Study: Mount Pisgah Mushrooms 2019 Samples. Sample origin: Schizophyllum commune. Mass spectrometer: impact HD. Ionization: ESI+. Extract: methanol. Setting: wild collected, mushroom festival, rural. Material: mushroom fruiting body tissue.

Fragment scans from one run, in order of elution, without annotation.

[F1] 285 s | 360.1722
Main peaks | 105.0435 133.0414 161.1116 171.0964 187.0933 189.1091 216.1217 217.1061 254.1767 260.1878 270.1724 286.1680 288.1839 316.1798 317.1829 332.1750
Other peaks | 106.0468 147.0586 156.0714 159.0956 186.1098 200.0894 214.1055 218.1077 232.1177 242.1746 272.1880 298.1693

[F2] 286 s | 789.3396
Main peaks | 342.1743 430.1572 431.1592
Other peaks | 343.1761 364.1809 365.1840 381.2383 383.1980 383.2518 386.1648 432.1599

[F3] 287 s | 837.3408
Main peaks | 342.1739 430.1569 431.1605
Other peaks | 343.1772 386.1659 432.1644

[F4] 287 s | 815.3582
Main peaks | 364.1832 365.1863 408.1738
Other peaks | 217.1064 336.1872 346.1697 366.1890 409.1785

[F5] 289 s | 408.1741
Main peaks | 105.0435 120.0561 161.1116 171.0967 187.0931 189.1088 217.1060 302.1791 303.1825 318.1750 334.1704 336.1860 346.1709 364.1823 365.1855
Other peaks | 106.0470 119.0592 133.0411 156.0716 159.0960 216.1215 218.1092 287.1549 308.1898 320.1904 337.1896 380.1778

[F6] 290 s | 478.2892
Main peaks | 306.2678 320.1907 337.2650 338.2674 364.1818
Other peaks | 95.0580 109.0742 263.2242 302.1787 307.2695 318.1747 321.1968 334.1740 339.2710 358.1426 365.1852 376.1479

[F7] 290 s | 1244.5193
Main peaks | 342.1743 430.1576 431.1607
Other peaks | 364.1827 432.1643

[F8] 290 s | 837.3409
Main peaks | 342.1738 364.1826 430.1571 431.1605
Other peaks | 312.1624 343.1771 386.1658 432.1632

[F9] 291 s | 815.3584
Main peaks | 364.1828 365.1860 408.1745
Other peaks | 217.1060 409.1774

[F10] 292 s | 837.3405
Main peaks | 342.1739 430.1569 431.1605
Other peaks | 343.1771 432.1622

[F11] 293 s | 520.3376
Main peaks | 104.0806 184.0542 431.2711 520.3382
Other peaks | 86.0670 124.9756 185.0580 236.1352 415.2768 432.2744 502.3265 518.3395

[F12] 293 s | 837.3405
Main peaks | 342.1724 430.1564 431.1610
Other peaks | 312.1606 343.1736 364.1797 436.2062

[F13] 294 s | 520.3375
Main peaks | 104.0805 184.0542 431.2732 520.3382
Other peaks | 86.0678 124.9760 185.0575 313.2649 339.2816 432.2813 502.3345

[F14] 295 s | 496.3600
Main peaks | 184.0546 236.1341 496.3568
Other peaks | 86.0686 124.9760 237.1420 313.2643

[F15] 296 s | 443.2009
Main peaks | 229.0700 253.0345 254.0407 310.1094 311.1172 312.1199 366.1745 367.1762 381.1971 382.2012
Other peaks | 221.1011 225.0790 227.0527 228.0643 241.0732 255.0491 255.0913 255.1248 267.1254 268.0587 283.1218 284.1249 285.1357 323.1156 324.1186 325.2011 328.1162 343.1418

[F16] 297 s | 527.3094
Main peaks | 300.1644 318.1754 336.1864 337.1899 447.2598 477.2702 478.2731 495.2815
Other peaks | 216.1221 448.2621 459.2608 479.2773 496.2823

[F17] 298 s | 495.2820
Main peaks | 184.0547 288.1628 300.1652 318.1746 336.1858 337.1903 407.2706 447.2601 477.2705 478.2734
Other peaks | 105.0437 130.0631 161.0715 173.0713 197.1026 199.0899 216.1218 217.1056 236.1361 301.1695 319.1807 335.1752 353.1923 387.2392 437.1940 448.2595 459.2566 495.2782

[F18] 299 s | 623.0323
Main peaks | 393.9630 415.9680 455.9842 475.9913 477.9859 540.0042 558.0156 623.0317
Other peaks | 289.9310 331.9439 351.9506 353.9469 413.9714 457.9777 478.9855 541.0064

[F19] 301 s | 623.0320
Main peaks | 331.9453 393.9639 413.9704 415.9663 455.9836 475.9884 477.9851 540.0045 541.0075 558.0154 623.0318
Other peaks | 269.9236 287.9344 289.9301 290.9179 291.9279 329.9486 351.9520 353.9502 373.9566 395.9572 457.9802

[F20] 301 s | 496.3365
Main peaks | 104.0810 184.0545 236.1349 496.3404
Other peaks | 86.0677 102.0278 124.9741 185.0565 313.2631 337.2631 478.3209

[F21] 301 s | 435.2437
Main peaks | 95.0589 98.9567 107.0592 109.0749 130.0415 132.0586 135.0947 154.9880 228.1224 231.1092 245.2109 263.2234 274.1307 337.2640 338.2683 375.1967 394.1931 403.1925 404.2029
Other peaks | 93.0429 123.0567 123.0922 147.0960 149.1111 172.9990 229.1256 272.1154 334.1659

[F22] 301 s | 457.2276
Main peaks | 81.0410 95.0592 120.9430 194.9869 242.1423 310.0969 335.1798 337.2644 338.2683 359.2474
Other peaks | 91.0258 93.0405 117.0416 119.0648 121.0785 137.1077 177.1479 181.0666 187.1284 236.1355 313.2596 317.1651 328.1891 337.2052 416.1768 455.3685

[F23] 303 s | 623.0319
Main peaks | 393.9641 413.9705 415.9643 455.9840 475.9894 477.9865 540.0038 558.0159 623.0318
Other peaks | 125.9656 269.9238 289.9305 291.9281 331.9417 351.9529 395.9597 457.9817 541.0053

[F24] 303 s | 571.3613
Main peaks | 121.0769 133.0782 135.0951 153.0694 173.1131 175.1292 185.1132 187.1297 189.1444 199.1312 201.1465 203.1639 227.1636 241.1805 323.2628 324.2675 449.3359 467.3476 468.3492 571.3602
Other peaks | 129.0307 147.0953 159.0947 215.1636 239.1650 255.1967 345.2316 427.2777

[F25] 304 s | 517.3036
Main peaks | 336.1865 337.1897 437.2534 467.2647 468.2683 485.2755
Other peaks | 300.1633 318.1745 438.2568 449.2543 469.2696 486.2801

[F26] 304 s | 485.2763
Main peaks | 300.1632 318.1751 336.1858 337.1891 437.2543 438.2575 467.2645 468.2682
Other peaks | 105.0435 120.0568 161.0760 186.1092 198.1100 216.1231 288.1632 301.1645 319.1805 320.1913 439.2638 449.2533 469.2710 485.2764

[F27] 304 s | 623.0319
Main peaks | 393.9634 415.9664 455.9833 475.9901 477.9845 540.0049 558.0140 623.0320
Other peaks | 289.9306 331.9449 351.9515 353.9488 413.9706 457.9764 541.0063

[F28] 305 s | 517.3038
Main peaks | 318.1759 336.1866 337.1895 437.2533 467.2648 468.2682 485.2757
Other peaks | 184.0543 216.1221 288.1620 300.1627 438.2570 449.2540 469.2715 486.2789

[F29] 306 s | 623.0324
Main peaks | 393.9639 413.9708 415.9679 455.9834 475.9900 477.9850 540.0035 558.0149 623.0319
Other peaks | 289.9324 331.9449 333.1624 351.9486 457.9771 541.0071

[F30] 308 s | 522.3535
Main peaks | 104.0804 184.0534 185.0577 522.3542
Other peaks | 124.9759 165.1309 249.0654 293.1320 317.2001 433.2852 469.2710 502.3244
